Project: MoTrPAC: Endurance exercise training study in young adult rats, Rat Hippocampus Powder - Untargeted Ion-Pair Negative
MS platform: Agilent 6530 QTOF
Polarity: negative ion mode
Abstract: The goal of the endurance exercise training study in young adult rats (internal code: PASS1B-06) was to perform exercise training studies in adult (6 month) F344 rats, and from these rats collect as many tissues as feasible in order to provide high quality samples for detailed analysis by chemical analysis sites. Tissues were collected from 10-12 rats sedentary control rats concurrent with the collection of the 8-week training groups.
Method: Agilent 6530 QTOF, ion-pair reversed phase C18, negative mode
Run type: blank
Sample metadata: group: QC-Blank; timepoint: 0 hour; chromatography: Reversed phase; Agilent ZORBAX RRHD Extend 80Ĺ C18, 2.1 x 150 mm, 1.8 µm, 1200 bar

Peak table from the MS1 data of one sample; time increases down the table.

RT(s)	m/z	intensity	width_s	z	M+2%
417	570.912	7.1e2	8	-	-
418	576.935	1.9e3	55	-	-
418	618.910	1.5e3	8	-	-
418	642.942	1.1e3	20	-	-
418	716.933	1.1e3	11	-	-
418	620.997	9.4e2	16	-	-
418	734.901	7.3e2	11	-	-
419	545.018	1.4e3	10	-	-
419	484.971	7.0e2	6	-	-
419	868.977	7.0e2	10	-	-
420	983.994	8.9e2	14	-	-
420	834.900	6.7e2	7	-	-
420	654.853	6.5e2	5	-	-
421	806.945	9.6e2	10	-	-
421	219.978	6.3e2	8	-	-
422	482.983	1.9e3	33	-	-
422	698.932	1.2e3	27	-	-
422	510.940	8.5e2	45	-	-
422	714.947	7.2e2	11	-	-
422	532.919	6.9e2	11	-	-
422	627.926	6.8e2	7	-	-
423	764.943	1.2e3	13	-	-
423	564.971	1.2e3	8	-	-
423	565.956	1.0e3	22	-	-
423	626.931	8.9e2	8	-	-
423	770.955	7.5e2	20	-	-
423	750.917	6.4e2	14	-	-
424	429.015	1.8e3	40	-	-
424	506.004	1.8e3	39	-	-
424	408.983	9.2e2	14	-	-
424	716.920	8.5e2	9	-	-
424	744.991	8.4e2	22	-	-
424	728.957	8.2e2	12	-	-
424	866.903	7.3e2	6	-	-
424	957.970	6.5e2	18	-	-
425	786.976	1.1e3	30	-	-
425	584.941	1.0e3	23	-	-
425	982.008	9.4e2	7	-	-
425	566.980	9.2e2	9	-	-
425	632.881	6.4e2	14	-	-
426	398.981	1.7e3	19	-	-
426	616.932	1.5e3	30	-	-
426	595.993	9.6e2	9	-	-
426	400.975	8.6e2	14	-	-
426	764.934	8.0e2	15	-	-
426	717.010	7.9e2	19	-	-
426	870.952	7.8e2	9	-	-
426	774.942	7.5e2	14	-	-
427	600.952	1.7e3	58	-	-
427	688.971	1.0e3	12	-	-
427	666.951	1.0e3	13	-	-
427	824.917	9.3e2	34	-	-
427	580.929	7.8e2	7	-	-
427	702.920	6.6e2	9	-	-
428	706.951	1.4e3	33	-	-
428	682.951	1.3e3	15	-	-
428	762.962	1.1e3	29	-	-
428	608.964	1.1e3	27	-	-
428	494.933	1.1e3	13	-	-
428	526.956	9.6e2	9	-	-
428	1038.932	9.2e2	39	-	-
428	674.948	8.9e2	43	-	-
428	648.963	7.7e2	20	-	-
428	798.941	7.6e2	15	-	-
428	538.993	7.4e2	12	-	-
428	626.949	7.2e2	10	-	-
428	982.892	7.1e2	10	-	-
429	524.970	1.5e3	31	-	-
429	566.968	1.5e3	10	-	-
429	638.970	1.4e3	50	-	-
429	742.915	9.3e2	17	-	-
429	660.922	9.0e2	11	-	-
429	506.998	6.7e2	6	-	-
429	544.938	6.6e2	9	-	-
430	464.987	1.4e3	33	-	-
430	698.948	1.2e3	16	-	-
430	551.030	1.2e3	14	-	-
430	676.904	8.7e2	8	-	-
430	442.970	7.4e2	11	-	-
431	658.941	1.5e3	43	-	-
431	499.986	1.3e3	40	-	-
431	804.952	1.2e3	53	-	-
431	740.928	1.1e3	18	-	-
431	258.990	8.8e2	22	-	-
431	223.020	7.9e2	15	-	-
431	749.937	7.8e2	12	-	-
431	701.920	7.8e2	13	-	-
431	607.959	7.6e2	7	-	-
432	558.951	1.5e3	21	-	-
432	490.157	1.0e3	32	-	-
432	880.927	8.9e2	12	-	-
432	783.935	7.6e2	10	-	-
432	864.923	6.3e2	10	-	-
433	746.964	1.8e3	36	-	-
433	640.948	1.7e3	56	-	-
433	536.908	9.9e2	6	-	-
433	625.949	9.8e2	29	-	-
433	846.940	7.6e2	16	-	-
433	512.020	6.6e2	23	-	-
433	458.969	6.6e2	7	-	-
434	538.999	1.5e3	18	-	-
434	588.986	1.1e3	10	-	-
434	578.936	9.2e2	5	-	-
434	718.905	8.7e2	9	-	-
434	472.002	8.3e2	10	-	-
434	506.979	7.1e2	9	-	-
435	684.938	1.1e3	8	-	-
435	656.952	1.0e3	17	-	-
435	602.955	9.5e2	8	-	-
435	806.944	7.9e2	14	-	-
435	718.891	7.7e2	9	-	-
435	681.958	6.7e2	9	-	-
436	682.955	1.4e3	31	-	-
436	724.943	1.1e3	49	-	-
436	683.945	8.8e2	17	-	-
436	840.920	8.5e2	14	-	-
436	559.946	7.8e2	12	-	-
436	768.957	6.4e2	7	-	-
436	641.948	6.3e2	12	-	-
437	305.023	1.3e3	21	-	-
437	790.937	7.2e2	17	-	-
437	631.024	7.2e2	10	-	-
437	553.004	7.0e2	10	-	-
437	535.011	6.7e2	8	-	-
437	659.939	6.2e2	20	-	-
438	870.955	1.1e3	19	-	-
438	673.951	1.0e3	7	-	-
438	692.923	7.6e2	8	-	-
438	806.931	7.3e2	13	-	-
438	705.976	7.1e2	19	-	-
438	610.960	7.1e2	7	-	-
439	424.001	1.5e3	50	-	-
439	550.967	7.7e2	8	-	-
439	784.909	7.6e2	10	-	-
439	438.968	7.5e2	6	-	-
439	667.934	7.3e2	20	-	-
440	236.971	1.4e3	31	-	-
440	588.975	1.2e3	9	-	-
440	501.957	9.3e2	29	-	-
440	547.993	8.9e2	5	-	-
440	580.920	8.8e2	8	-	-
440	712.968	6.4e2	7	-	-
441	562.980	1.5e3	7	-	-
441	690.957	1.2e3	12	-	-
441	666.945	8.6e2	14	-	-
441	421.201	8.0e2	17	-	-
442	786.977	1.4e3	38	-	-
442	583.962	1.1e3	26	-	-
442	517.957	1.1e3	26	-	-
442	566.967	9.6e2	9	-	-
442	510.946	9.5e2	7	-	-
442	744.974	9.3e2	7	-	-
442	481.984	8.1e2	6	-	-
442	508.979	8.0e2	11	-	-
442	494.929	7.5e2	4	-	-
442	665.964	7.5e2	79	-	-
442	610.917	6.3e2	5	-	-
443	588.007	1.6e3	35	-	-
443	608.969	1.2e3	21	-	-
443	644.970	1.1e3	10	-	-
443	864.935	8.3e2	6	-	-
443	519.933	7.7e2	13	-	-
443	605.977	7.5e2	12	-	-
443	696.980	7.5e2	9	-	-
443	701.922	6.4e2	7	-	-
444	623.978	9.7e2	35	-	-
444	714.967	9.5e2	27	-	-
444	215.922	9.3e2	19	-	-
444	532.973	7.7e2	7	-	-
444	663.990	7.0e2	34	-	-
444	720.971	6.6e2	10	-	-
445	722.949	1.8e3	70	-	-
445	549.964	1.1e3	27	-	-
445	650.955	1.1e3	25	-	-
445	688.957	8.9e2	9	-	-
445	716.938	8.7e2	9	-	-
445	607.961	8.5e2	9	-	-
445	636.883	7.7e2	16	-	-
445	681.957	7.4e2	8	-	-
445	316.979	7.0e2	11	-	-
445	119.036	6.9e2	17	-	-
446	631.965	1.5e3	46	-	-
446	618.915	1.2e3	6	-	-
446	698.945	1.1e3	4	-	-
446	464.016	1.0e3	36	-	-
446	886.957	8.4e2	27	-	-
446	634.885	7.9e2	6	-	-
446	343.968	7.6e2	12	-	-
446	736.907	7.0e2	8	-	-
446	738.960	7.0e2	12	-	-
446	788.875	6.9e2	6	-	-
446	506.996	6.8e2	6	-	-
447	782.923	1.2e3	18	-	-
447	476.142	8.8e2	35	-	-
447	676.922	8.7e2	12	-	-
447	683.931	8.0e2	7	-	-
447	1062.020	7.9e2	34	-	-
447	641.940	7.4e2	6	-	-
447	382.011	6.2e2	6	-	-
448	482.988	1.9e3	11	-	-
448	398.983	1.1e3	8	-	-
448	472.004	9.9e2	36	-	-
448	119.947	8.6e2	23	-	-
448	742.915	8.3e2	11	-	-
448	718.925	8.2e2	18	-	-
448	476.960	7.9e2	18	-	-
448	388.029	6.7e2	13	-	-
449	128.950	1.5e3	16	-	-
449	627.006	1.2e3	8	-	-
449	481.989	1.1e3	18	-	-
449	474.964	1.1e3	9	-	-
449	916.987	9.4e2	12	-	-
449	382.986	8.3e2	22	-	-
449	635.005	7.8e2	44	-	-
449	546.017	6.3e2	10	-	-
450	456.994	1.1e3	44	-	-
450	764.941	1.1e3	24	-	-
450	483.961	9.9e2	12	-	-
450	656.962	9.5e2	20	-	-
450	536.910	8.3e2	14	-	-
450	780.931	7.5e2	16	-	-
450	383.983	6.2e2	7	-	-
451	782.932	9.7e2	8	-	-
451	740.928	9.0e2	15	-	-
451	864.945	8.2e2	5	-	-
451	672.121	7.4e2	21	-	-
451	912.942	6.9e2	11	-	-
452	606.973	1.7e3	55	-	-
452	644.983	1.2e3	16	-	-
452	496.162	1.2e3	20	-	-
452	474.144	9.0e2	14	-	-
452	649.947	6.3e2	10	-	-
453	636.142	1.3e3	8	-	-
453	822.941	9.4e2	14	-	-
453	756.933	7.0e2	11	-	-
453	643.919	7.0e2	6	-	-
453	475.123	6.8e2	7	-	-
453	673.952	6.3e2	8	-	-
453	848.915	6.3e2	6	-	-
454	618.179	1.4e3	14	-	-
454	464.996	1.1e3	15	-	-
454	618.921	9.9e2	15	-	-
454	660.934	8.2e2	16	-	-
454	486.971	6.5e2	18	-	-
455	792.995	1.7e3	17	-	-
455	646.968	1.3e3	12	-	-
455	762.964	1.2e3	23	-	-
455	513.991	1.1e3	34	-	-
455	614.977	9.6e2	34	-	-
455	904.951	6.1e2	9	-	-
456	296.185	1.8e3	20	-	-
456	390.143	1.4e3	26	-	-
456	474.968	1.3e3	14	-	-
456	744.991	1.0e3	26	-	-
456	572.145	9.6e2	15	-	-
456	688.976	9.4e2	10	-	-
456	982.007	8.6e2	8	-	-
456	334.978	7.3e2	8	-	-
456	590.119	7.0e2	15	-	-
456	601.940	6.8e2	17	-	-
456	484.976	6.3e2	6	-	-
457	752.981	1.5e3	68	-	-
457	346.296	1.4e3	10	-	-
457	955.971	1.1e3	39	-	-
457	508.984	8.7e2	14	-	-
457	408.983	6.2e2	19	-	-
458	728.966	1.4e3	41	-	-
458	463.165	1.2e3	20	-	-
458	751.004	1.1e3	10	-	-
458	846.951	9.5e2	7	-	-
458	499.137	9.0e2	10	-	-
458	425.036	8.9e2	12	-	-
458	928.934	7.3e2	10	-	-
458	223.019	6.9e2	7	-	-
459	554.149	2.0e3	14	-	-
459	100.934	2.0e3	14	-	-
459	524.969	1.8e3	14	-	-
459	600.956	1.3e3	14	-	-
459	834.984	1.3e3	28	-	-
459	465.987	1.2e3	58	-	-
459	700.933	1.2e3	11	-	-
459	429.012	1.2e3	13	-	-
459	539.158	1.1e3	9	-	-
459	631.029	1.0e3	15	-	-
459	608.963	9.7e2	9	-	-
459	730.967	9.2e2	23	-	-
459	864.938	8.6e2	7	-	-
459	494.929	8.4e2	13	-	-
459	709.004	7.4e2	16	-	-
459	592.954	7.2e2	9	-	-
459	381.163	7.1e2	25	-	-
459	633.031	7.0e2	16	-	-
459	789.953	6.9e2	12	-	-
459	654.992	6.6e2	11	-	-
459	634.921	6.2e2	9	-	-
460	578.165	2.0e3	19	-	-
460	457.149	1.5e3	18	-	-
460	467.021	1.4e3	32	-	-
460	607.951	1.3e3	20	-	-
460	627.015	1.3e3	46	-	-
460	299.159	1.3e3	15	-	-
460	558.957	1.3e3	14	-	-
460	742.170	1.0e3	21	-	-
460	490.154	8.2e2	11	-	-
460	596.134	8.0e2	16	-	-
460	537.183	7.6e2	15	-	-
460	768.970	7.2e2	15	-	-
460	514.119	7.1e2	8	-	-
460	795.969	6.8e2	20	-	-
460	709.926	6.6e2	19	-	-
461	542.192	1.8e3	18	-	-
461	686.976	1.6e3	53	-	-
461	551.030	1.5e3	34	-	-
461	636.150	1.3e3	12	-	-
461	374.990	1.2e3	7	-	-
461	464.019	8.6e2	8	-	-
461	744.984	8.5e2	10	-	-
461	868.983	8.4e2	7	-	-
461	566.978	7.9e2	25	-	-
461	674.952	7.5e2	11	-	-
461	525.947	7.5e2	18	-	-
461	810.968	6.6e2	12	-	-
461	534.928	6.4e2	5	-	-
462	660.167	1.8e3	16	1	-
462	131.945	1.5e3	46	-	-
462	675.022	1.3e3	50	-	-
462	828.967	1.3e3	70	-	-
462	982.021	1.2e3	12	-	-
462	581.140	1.2e3	20	-	-
462	543.944	8.8e2	16	-	-
462	798.932	8.2e2	16	-	-
462	490.981	7.9e2	5	-	-
462	215.920	7.6e2	15	-	-
462	916.984	7.2e2	4	-	-
462	708.937	6.7e2	7	-	-
463	620.999	1.1e3	43	-	-
463	625.949	1.0e3	26	-	-
463	475.120	1.0e3	16	-	-
463	558.968	9.3e2	7	-	-
463	824.926	8.2e2	6	-	-
463	906.924	6.3e2	11	-	-
464	549.026	1.6e3	14	-	-
464	143.992	1.5e3	24	-	-
464	472.146	1.5e3	21	-	-
464	629.993	1.2e3	34	-	-
464	392.140	1.1e3	10	-	-
464	588.977	9.7e2	4	-	-
464	654.150	9.6e2	20	-	-
464	176.987	9.3e2	12	-	-
464	625.011	7.6e2	7	-	-
464	543.009	6.9e2	7	-	-
464	749.937	6.6e2	6	-	-
465	425.972	1.9e3	20	-	-
465	539.151	9.4e2	20	-	-
465	474.141	9.3e2	5	-	-
465	549.970	8.5e2	12	-	-
465	782.925	7.7e2	7	-	-
465	701.918	7.3e2	11	-	-
465	683.939	7.2e2	9	-	-
466	589.979	1.5e3	70	-	-
466	583.959	1.0e3	17	-	-
466	595.995	8.5e2	15	-	-
466	557.122	7.9e2	14	-	-
466	667.951	7.5e2	8	-	-
466	570.964	7.2e2	9	-	-
467	464.015	9.5e2	12	-	-
467	554.143	7.7e2	9	-	-
468	713.968	1.2e3	7	-	-
468	634.939	6.8e2	6	-	-
469	640.956	1.0e3	7	-	-
469	549.962	9.4e2	9	-	-
469	219.978	7.5e2	15	-	-
469	707.948	7.4e2	13	-	-
469	547.985	6.8e2	10	-	-
469	460.123	6.4e2	13	-	-
469	236.971	6.3e2	9	-	-
470	592.951	9.2e2	12	-	-
471	559.947	6.9e2	8	-	-
471	840.927	6.7e2	6	-	-
471	375.146	6.2e2	10	-	-
473	501.958	9.8e2	20	-	-
473	161.914	8.6e2	15	-	-
474	510.948	7.9e2	62	-	-
475	671.981	1.1e3	42	-	-
476	472.001	9.6e2	5	-	-
476	222.951	8.0e2	5	-	-
478	629.994	6.7e2	6	-	-
481	547.991	8.9e2	16	-	-
483	680.966	6.9e2	14	-	-
483	656.829	6.4e2	10	-	-
484	984.994	7.0e2	24	-	-
487	662.989	7.8e2	9	-	-
489	551.033	1.0e3	11	-	-
489	513.993	8.0e2	17	-	-
491	628.988	6.2e2	4	-	-
492	472.003	8.0e2	31	-	-
493	549.961	7.1e2	10	-	-
493	390.001	7.1e2	12	-	-
493	214.182	6.9e2	7	-	-
494	741.807	6.4e2	23	-	-
